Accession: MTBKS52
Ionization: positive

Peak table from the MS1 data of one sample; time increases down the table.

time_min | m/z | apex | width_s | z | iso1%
17.12 | 720.720 | 9.8e1 | 4 | - | -
17.12 | 770.848 | 7.3e1 | 9 | - | -
17.12 | 715.675 | 6.5e1 | 5 | - | -
17.12 | 752.735 | 4.3e1 | 3 | - | -
17.12 | 149.933 | 2.2e1 | 4 | - | -
17.12 | 534.514 | 9.7e1 | 4 | - | -
17.12 | 537.523 | 9.3e1 | 6 | - | -
17.12 | 714.687 | 7.5e1 | 5 | - | -
17.13 | 532.481 | 8.5e1 | 4 | - | -
17.13 | 728.672 | 4.2e1 | 4 | - | -
17.13 | 146.986 | 3.8e1 | 13 | - | -
17.14 | 498.503 | 6.5e1 | 5 | - | -
17.15 | 539.528 | 7.8e1 | 6 | - | -
17.15 | 693.695 | 7.6e1 | 4 | - | -
17.15 | 533.478 | 6.1e1 | 8 | - | -
17.15 | 838.842 | 5.5e1 | 5 | - | -
17.16 | 579.574 | 1.2e2 | 5 | - | -
17.16 | 701.429 | 9.4e1 | 5 | 1 | 39
17.16 | 777.556 | 8.8e1 | 7 | - | -
17.16 | 671.633 | 7.9e1 | 13 | - | -
17.16 | 1347.863 | 4.6e1 | 4 | - | -
17.17 | 673.643 | 9.2e1 | 7 | - | -
17.17 | 513.516 | 4.1e1 | 5 | - | -
17.17 | 492.446 | 3.5e1 | 4 | - | -
17.17 | 102.092 | 1.8e1 | 3 | - | -
17.17 | 603.563 | 1.2e2 | 9 | - | -
17.17 | 496.497 | 8.3e1 | 5 | - | -
17.17 | 535.502 | 7.1e1 | 6 | - | -
17.17 | 482.475 | 6.2e1 | 8 | - | -
17.17 | 599.509 | 5.8e1 | 5 | - | -
17.17 | 713.660 | 5.5e1 | 4 | - | -
17.17 | 746.756 | 5.1e1 | 5 | - | -
17.17 | 768.792 | 2.8e1 | 4 | - | -
17.18 | 678.677 | 1.1e2 | 4 | - | -
17.18 | 144.991 | 8.7e1 | 8 | - | -
17.18 | 906.834 | 4.6e1 | 6 | - | -
17.19 | 528.558 | 4.2e1 | 5 | - | -
17.19 | 766.790 | 2.8e1 | 5 | - | -
17.19 | 149.937 | 2.6e1 | 4 | - | -
17.20 | 656.613 | 1.1e2 | 7 | - | -
